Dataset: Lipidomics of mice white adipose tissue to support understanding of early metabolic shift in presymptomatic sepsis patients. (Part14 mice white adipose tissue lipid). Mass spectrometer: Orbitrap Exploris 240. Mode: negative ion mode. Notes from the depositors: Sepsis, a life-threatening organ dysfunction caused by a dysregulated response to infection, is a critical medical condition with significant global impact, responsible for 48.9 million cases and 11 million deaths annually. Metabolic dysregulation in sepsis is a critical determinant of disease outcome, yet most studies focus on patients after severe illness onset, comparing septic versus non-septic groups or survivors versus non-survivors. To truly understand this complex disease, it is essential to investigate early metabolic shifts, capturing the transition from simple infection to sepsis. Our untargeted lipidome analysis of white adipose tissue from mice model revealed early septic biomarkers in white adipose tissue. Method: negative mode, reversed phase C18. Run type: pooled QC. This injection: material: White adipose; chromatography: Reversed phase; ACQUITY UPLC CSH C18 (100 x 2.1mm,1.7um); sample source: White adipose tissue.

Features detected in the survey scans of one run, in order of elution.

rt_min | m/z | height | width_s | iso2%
2.20 | 655.065 | 1.0e6 | 6 | 54
2.20 | 583.027 | 4.1e5 | 3 | -
2.20 | 235.926 | 3.8e5 | 14 | -
2.22 | 490.111 | 1.6e6 | 4 | -
2.22 | 449.043 | 9.9e5 | 4 | -
2.22 | 859.345 | 7.6e5 | 3 | 45
2.22 | 682.056 | 4.5e5 | 3 | -
2.22 | 458.128 | 4.4e5 | 3 | -
2.23 | 953.122 | 3.2e6 | 3 | 88
2.23 | 584.078 | 3.1e6 | 3 | 31
2.23 | 492.108 | 1.8e6 | 4 | 32
2.23 | 1025.161 | 1.0e6 | 3 | 81
2.23 | 303.233 | 7.0e5 | 3 | -
2.23 | 568.030 | 5.5e5 | 3 | -
2.23 | 414.058 | 3.7e5 | 3 | -
2.23 | 606.099 | 3.4e5 | 3 | -
2.24 | 666.005 | 2.6e6 | 4 | 32
2.24 | 718.105 | 1.8e6 | 5 | 29
2.24 | 300.026 | 1.2e6 | 5 | -
2.24 | 301.023 | 9.4e5 | 5 | -
2.24 | 1098.083 | 9.0e5 | 2 | -
2.25 | 717.105 | 2.3e6 | 5 | -
2.25 | 645.947 | 1.9e6 | 4 | 86
2.25 | 1193.188 | 9.8e5 | 3 | 108
2.25 | 1096.084 | 8.0e5 | 3 | -
2.25 | 681.057 | 6.8e5 | 6 | -
2.25 | 649.943 | 5.8e5 | 4 | -
2.25 | 1103.140 | 3.9e5 | 3 | -
2.25 | 609.056 | 3.4e5 | 2 | -
2.26 | 591.119 | 7.2e5 | 4 | -
2.26 | 653.105 | 7.2e5 | 3 | -
2.26 | 623.089 | 3.8e5 | 4 | -
2.27 | 785.092 | 3.1e6 | 5 | -
2.27 | 707.076 | 2.6e6 | 5 | 82
2.27 | 670.030 | 1.2e6 | 5 | -
2.27 | 599.057 | 7.1e5 | 5 | 50
2.27 | 597.078 | 6.4e5 | 3 | -
2.27 | 711.073 | 6.3e5 | 5 | -
2.27 | 1112.123 | 4.9e5 | 4 | 100
2.27 | 1345.204 | 4.1e5 | 2 | -
